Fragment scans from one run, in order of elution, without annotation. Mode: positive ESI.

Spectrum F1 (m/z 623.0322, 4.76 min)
289.932 : 0.056; 331.944 : 0.072; 351.952 : 0.068; 393.964 : 0.134; 413.970 : 0.114; 415.967 : 0.097; 455.984 : 0.139; 457.981 : 0.046; 475.989 : 0.169; 477.985 : 0.309; 540.004 : 0.807; 541.008 : 0.094; 558.015 : 0.278; 623.031 : 1.000

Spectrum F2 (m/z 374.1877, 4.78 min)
198.036 : 0.105; 199.040 : 0.011; 212.054 : 0.013; 226.070 : 0.011; 242.102 : 0.033; 254.103 : 1.000; 255.106 : 0.181; 256.111 : 0.022; 268.119 : 0.057; 284.189 : 0.017; 310.169 : 0.141; 311.140 : 0.014; 311.172 : 0.031; 312.184 : 0.012; 354.161 : 0.030; 356.175 : 0.029; 372.173 : 0.104

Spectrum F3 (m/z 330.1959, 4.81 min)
121.076 : 0.013; 131.062 : 0.011; 133.077 : 0.012; 143.061 : 0.011; 150.068 : 0.102; 157.078 : 0.015; 162.069 : 0.012; 164.086 : 0.110; 165.088 : 0.016; 171.096 : 0.011; 180.079 : 0.010; 183.096 : 0.010; 185.112 : 0.025; 187.130 : 0.016; 199.095 : 0.022; 213.111 : 0.027; 214.108 : 0.018; 228.121 : 0.018; 242.139 : 0.031; 256.192 : 0.051; 269.164 : 0.011; 284.188 : 1.000; 285.191 : 0.181; 286.194 : 0.015; 313.202 : 0.024; 315.150 : 0.020; 330.196 : 0.039

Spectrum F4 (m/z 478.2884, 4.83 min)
81.040 : 0.035; 83.057 : 0.023; 95.057 : 0.066; 107.059 : 0.035; 123.092 : 0.038; 133.077 : 0.032; 135.092 : 0.029; 154.987 : 0.047; 161.109 : 0.025; 163.127 : 0.026; 173.000 : 0.027; 175.127 : 0.024; 218.114 : 0.027; 229.105 : 0.033; 263.223 : 0.044; 298.169 : 0.106; 299.173 : 0.036; 306.267 : 0.137; 307.269 : 0.029; 332.189 : 0.061; 333.194 : 0.036; 337.263 : 1.000; 338.267 : 0.188; 339.268 : 0.024; 379.246 : 0.081; 459.183 : 0.066; 475.240 : 0.071; 476.244 : 0.033

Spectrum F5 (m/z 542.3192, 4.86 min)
86.066 : 0.044; 95.057 : 0.012; 104.080 : 0.339; 105.082 : 0.026; 146.959 : 0.193; 164.970 : 0.012; 184.054 : 0.035; 229.105 : 0.010; 283.082 : 0.035; 337.194 : 0.013; 337.263 : 0.138; 338.268 : 0.031; 359.248 : 0.016; 439.220 : 0.026; 473.191 : 0.013; 483.244 : 1.000; 484.247 : 0.291; 485.250 : 0.045; 502.326 : 0.020; 542.318 : 0.149

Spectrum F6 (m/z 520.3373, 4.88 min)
86.067 : 0.056; 104.080 : 0.272; 105.083 : 0.014; 124.974 : 0.068; 166.041 : 0.014; 184.053 : 1.000; 185.057 : 0.061; 258.095 : 0.023; 337.263 : 0.024; 502.326 : 0.041; 520.336 : 0.133

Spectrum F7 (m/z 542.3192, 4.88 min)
86.067 : 0.044; 95.056 : 0.044; 104.079 : 0.341; 146.958 : 0.177; 173.110 : 0.051; 184.056 : 0.072; 185.109 : 0.047; 189.108 : 0.102; 201.109 : 0.119; 215.089 : 0.084; 217.106 : 0.078; 227.091 : 0.096; 229.104 : 0.145; 231.124 : 0.063; 245.101 : 0.201; 247.117 : 0.070; 254.141 : 0.048; 263.112 : 0.103; 283.085 : 0.055; 286.164 : 0.045; 298.203 : 0.137; 337.264 : 0.117; 483.244 : 1.000; 484.247 : 0.327; 485.244 : 0.047; 539.258 : 0.060; 540.277 : 0.079; 542.316 : 0.225

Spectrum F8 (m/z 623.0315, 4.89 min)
289.930 : 0.059; 331.945 : 0.080; 351.949 : 0.062; 358.154 : 0.038; 393.963 : 0.199; 413.971 : 0.121; 415.966 : 0.119; 455.981 : 0.122; 457.980 : 0.050; 475.990 : 0.169; 477.986 : 0.309; 540.004 : 0.809; 541.005 : 0.099; 558.012 : 0.233; 623.032 : 1.000

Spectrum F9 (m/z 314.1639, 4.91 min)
119.058 : 0.029; 121.074 : 0.032; 133.076 : 0.057; 152.048 : 0.204; 166.065 : 0.133; 167.065 : 0.033; 171.095 : 0.136; 174.069 : 0.029; 180.080 : 0.035; 182.087 : 0.045; 184.094 : 0.040; 192.083 : 0.089; 197.113 : 0.175; 198.110 : 0.439; 199.114 : 0.077; 213.133 : 0.265; 226.106 : 0.046; 230.101 : 0.034; 240.158 : 0.087; 242.103 : 0.039; 256.119 : 0.181; 257.125 : 0.056; 268.155 : 0.258; 269.159 : 0.044; 270.139 : 0.045; 271.143 : 0.083; 286.167 : 1.000; 287.171 : 0.149

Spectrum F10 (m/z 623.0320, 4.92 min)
283.007 : 0.047; 289.929 : 0.046; 291.925 : 0.038; 331.945 : 0.077; 351.951 : 0.060; 353.946 : 0.054; 393.963 : 0.145; 395.957 : 0.038; 413.972 : 0.086; 415.965 : 0.091; 455.982 : 0.164; 457.981 : 0.055; 475.988 : 0.143; 477.983 : 0.318; 478.977 : 0.041; 540.003 : 0.870; 541.007 : 0.100; 558.013 : 0.268; 621.304 : 0.074; 623.031 : 1.000

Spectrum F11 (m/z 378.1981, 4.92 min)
105.043 : 0.014; 121.076 : 0.017; 133.076 : 0.011; 170.077 : 0.010; 185.113 : 0.026; 187.128 : 0.013; 198.073 : 0.049; 210.073 : 0.011; 212.089 : 0.129; 213.101 : 0.015; 213.133 : 0.019; 226.106 : 0.016; 241.129 : 0.011; 298.206 : 0.010; 304.194 : 0.040; 317.166 : 0.010; 332.190 : 1.000; 333.194 : 0.224; 334.198 : 0.027; 378.197 : 0.047

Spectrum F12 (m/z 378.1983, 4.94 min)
121.076 : 0.014; 133.077 : 0.013; 157.078 : 0.014; 170.078 : 0.012; 185.112 : 0.024; 187.128 : 0.017; 198.072 : 0.044; 198.108 : 0.014; 210.074 : 0.013; 212.089 : 0.106; 213.098 : 0.019; 213.133 : 0.024; 226.106 : 0.013; 241.130 : 0.012; 290.140 : 0.010; 304.195 : 0.044; 305.198 : 0.011; 317.166 : 0.018; 332.190 : 1.000; 333.194 : 0.243; 334.197 : 0.030; 378.198 : 0.044

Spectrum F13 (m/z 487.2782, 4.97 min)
255.121 : 1.000; 256.124 : 0.190; 257.127 : 0.017; 273.132 : 0.165; 274.136 : 0.029; 443.169 : 0.014

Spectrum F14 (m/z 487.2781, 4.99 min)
255.121 : 1.000; 256.124 : 0.183; 257.128 : 0.017; 273.133 : 0.164; 274.136 : 0.031; 443.168 : 0.013

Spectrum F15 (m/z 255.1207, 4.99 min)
129.046 : 0.050; 133.077 : 0.052; 152.030 : 0.046; 230.138 : 0.057; 242.142 : 0.076; 255.120 : 1.000

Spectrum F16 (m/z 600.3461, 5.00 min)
97.073 : 0.023; 187.130 : 0.016; 215.126 : 0.043; 231.122 : 0.029; 233.137 : 0.038; 270.124 : 0.053; 279.129 : 0.027; 342.153 : 0.020; 355.200 : 0.037; 355.701 : 0.023; 366.196 : 1.000; 367.200 : 0.219; 368.196 : 0.068; 368.694 : 0.031; 369.167 : 0.017; 377.198 : 0.376; 377.700 : 0.192; 378.200 : 0.049; 386.202 : 0.405; 386.705 : 0.220; 387.205 : 0.059; 387.707 : 0.016; 425.155 : 0.017; 443.168 : 0.045; 484.268 : 0.105; 484.771 : 0.080; 485.273 : 0.020; 597.333 : 0.025

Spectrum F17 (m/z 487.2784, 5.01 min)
229.107 : 0.046; 255.121 : 1.000; 256.124 : 0.204; 257.126 : 0.020; 273.133 : 0.166; 274.134 : 0.034; 312.185 : 0.052

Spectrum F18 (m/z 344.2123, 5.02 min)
121.076 : 0.010; 122.034 : 0.010; 136.051 : 0.026; 164.085 : 0.013; 178.102 : 0.023; 185.113 : 0.026; 213.110 : 0.016; 214.141 : 0.013; 228.158 : 0.020; 230.138 : 0.018; 242.138 : 0.515; 243.142 : 0.084; 256.155 : 0.159; 257.158 : 0.030; 270.208 : 0.024; 298.204 : 1.000; 299.208 : 0.179; 300.211 : 0.020; 344.212 : 0.043

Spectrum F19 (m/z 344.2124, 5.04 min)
121.076 : 0.012; 122.035 : 0.011; 133.077 : 0.012; 136.052 : 0.025; 157.079 : 0.013; 164.086 : 0.014; 171.097 : 0.010; 178.102 : 0.024; 185.113 : 0.029; 187.129 : 0.016; 213.110 : 0.023; 214.110 : 0.011; 214.142 : 0.022; 228.158 : 0.021; 230.138 : 0.025; 242.139 : 0.586; 243.141 : 0.092; 244.143 : 0.010; 256.155 : 0.210; 257.160 : 0.035; 270.208 : 0.023; 298.204 : 1.000; 299.208 : 0.180; 300.210 : 0.018; 327.222 : 0.012; 342.198 : 0.021; 344.212 : 0.043

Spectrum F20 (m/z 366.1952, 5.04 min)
86.069 : 0.044; 95.057 : 0.050; 105.044 : 0.034; 109.074 : 0.038; 132.077 : 0.079; 145.077 : 0.037; 159.093 : 0.059; 169.078 : 0.041; 170.088 : 0.052; 184.097 : 0.066; 185.112 : 0.084; 187.128 : 0.053; 212.124 : 0.050; 214.113 : 0.059; 214.142 : 0.037; 217.131 : 0.035; 226.105 : 0.137; 227.107 : 0.047; 229.125 : 0.039; 230.133 : 0.064; 303.191 : 0.036; 316.164 : 0.036; 318.213 : 0.238; 319.212 : 0.122; 346.206 : 1.000; 347.214 : 0.233; 348.211 : 0.046; 366.196 : 0.785

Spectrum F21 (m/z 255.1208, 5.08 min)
93.041 : 0.069; 107.022 : 0.071; 109.075 : 0.048; 118.895 : 0.220; 131.061 : 0.052; 136.907 : 1.000; 154.918 : 0.376; 172.933 : 0.306; 190.943 : 0.182; 210.950 : 0.095; 212.218 : 0.069; 246.975 : 0.059; 255.121 : 0.081

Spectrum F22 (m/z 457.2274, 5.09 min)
95.058 : 0.040; 105.043 : 0.028; 107.057 : 0.035; 120.940 : 0.130; 147.094 : 0.059; 161.109 : 0.047; 176.970 : 0.088; 194.984 : 0.331; 229.107 : 0.065; 230.136 : 0.030; 268.122 : 0.029; 286.129 : 0.047; 296.188 : 0.114; 297.194 : 0.045; 337.263 : 0.495; 338.265 : 0.235; 339.269 : 0.028; 342.197 : 0.057; 359.241 : 0.069; 377.259 : 0.162; 378.259 : 0.061; 416.216 : 0.027; 436.242 : 0.030; 439.213 : 0.135; 440.222 : 0.040; 455.235 : 0.058; 455.285 : 0.051; 457.228 : 1.000

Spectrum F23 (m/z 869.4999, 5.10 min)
104.082 : 0.071; 154.988 : 0.395; 173.001 : 0.116; 184.051 : 0.088; 245.210 : 0.151; 263.223 : 0.738; 264.228 : 0.160; 337.265 : 1.000; 338.269 : 0.347; 343.194 : 0.081; 351.238 : 0.099; 401.211 : 0.071; 416.212 : 0.382; 417.229 : 0.263; 457.224 : 0.105; 465.247 : 0.085; 473.192 : 0.139; 479.217 : 0.071; 479.260 : 0.080; 498.252 : 0.089; 509.249 : 0.071; 537.279 : 0.225; 538.282 : 0.173; 539.269 : 0.115; 541.277 : 0.113; 545.286 : 0.098; 867.411 : 0.096; 867.521 : 0.072

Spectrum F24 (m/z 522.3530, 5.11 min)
86.067 : 0.051; 104.079 : 0.232; 105.084 : 0.015; 124.975 : 0.062; 184.053 : 1.000; 185.057 : 0.065; 186.058 : 0.014; 245.100 : 0.014; 258.095 : 0.024; 261.097 : 0.013; 337.262 : 0.012; 339.277 : 0.032; 417.291 : 0.013; 433.286 : 0.065; 434.289 : 0.018; 504.342 : 0.048; 505.348 : 0.015; 519.259 : 0.014; 520.351 : 0.019; 522.353 : 0.158

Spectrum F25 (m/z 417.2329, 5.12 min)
93.041 : 0.324; 95.057 : 0.331; 98.956 : 0.952; 109.073 : 0.525; 119.060 : 0.266; 121.078 : 0.192; 135.089 : 0.192; 136.094 : 0.222; 147.094 : 0.355; 154.987 : 1.000; 173.111 : 0.464; 183.097 : 0.216; 185.076 : 0.198; 198.106 : 0.240; 229.108 : 0.742; 257.104 : 0.220; 259.114 : 0.198; 263.222 : 0.355; 282.210 : 0.203; 301.199 : 0.200; 326.143 : 0.229; 338.165 : 0.274; 341.214 : 0.209; 344.163 : 0.240; 358.161 : 0.263; 359.217 : 0.216; 363.068 : 0.192; 415.200 : 0.403

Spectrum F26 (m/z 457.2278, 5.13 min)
86.067 : 0.094; 95.055 : 0.092; 120.939 : 0.118; 173.111 : 0.129; 194.983 : 0.271; 201.110 : 0.078; 217.141 : 0.075; 227.121 : 0.080; 229.108 : 0.177; 230.138 : 0.161; 282.209 : 0.106; 296.189 : 0.177; 297.195 : 0.076; 310.206 : 0.105; 330.138 : 0.078; 337.262 : 0.469; 338.268 : 0.173; 340.179 : 0.098; 341.181 : 0.100; 342.194 : 0.218; 377.258 : 0.121; 429.266 : 0.104; 438.260 : 0.119; 439.219 : 0.143; 454.243 : 0.074; 455.222 : 0.199; 455.287 : 0.104; 457.226 : 1.000

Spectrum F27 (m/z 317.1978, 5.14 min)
105.045 : 0.041; 109.071 : 0.061; 145.043 : 0.037; 159.059 : 0.038; 175.086 : 0.037; 187.093 : 0.036; 202.109 : 0.052; 206.071 : 0.036; 247.114 : 0.034; 255.121 : 0.148; 256.125 : 0.055; 256.159 : 0.039; 315.180 : 0.040; 317.197 : 1.000

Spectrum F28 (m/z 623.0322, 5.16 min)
331.944 : 0.055; 351.952 : 0.079; 393.963 : 0.145; 413.969 : 0.090; 415.965 : 0.095; 455.983 : 0.140; 457.978 : 0.043; 475.987 : 0.168; 477.986 : 0.284; 478.987 : 0.046; 540.004 : 0.802; 541.008 : 0.090; 558.016 : 0.262; 559.018 : 0.037; 623.031 : 1.000

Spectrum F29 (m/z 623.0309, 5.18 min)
269.922 : 0.045; 289.931 : 0.061; 290.918 : 0.038; 331.945 : 0.069; 351.953 : 0.050; 393.964 : 0.139; 395.959 : 0.053; 413.972 : 0.105; 415.965 : 0.117; 455.982 : 0.168; 457.981 : 0.054; 475.989 : 0.167; 477.985 : 0.319; 478.982 : 0.039; 540.005 : 0.822; 541.007 : 0.093; 558.014 : 0.265; 623.031 : 1.000

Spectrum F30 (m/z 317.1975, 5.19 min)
84.930 : 0.031; 105.043 : 0.072; 107.056 : 0.033; 130.045 : 0.024; 143.064 : 0.042; 145.077 : 0.044; 147.057 : 0.031; 147.091 : 0.038; 148.047 : 0.025; 158.089 : 0.022; 166.100 : 0.024; 173.112 : 0.025; 175.125 : 0.022; 185.111 : 0.084; 195.097 : 0.023; 201.110 : 0.062; 203.121 : 0.030; 226.143 : 0.027; 228.163 : 0.022; 231.125 : 0.036; 245.053 : 0.022; 255.121 : 0.130; 256.161 : 0.057; 259.075 : 0.026; 262.067 : 0.022; 272.147 : 0.026; 277.098 : 0.043; 317.198 : 1.000

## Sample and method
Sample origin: Lactarius scrobiculatus
Mass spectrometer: impact HD
Sample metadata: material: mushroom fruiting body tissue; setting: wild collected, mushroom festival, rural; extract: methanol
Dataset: Mount Pisgah Mushrooms 2019 Samples
MassIVE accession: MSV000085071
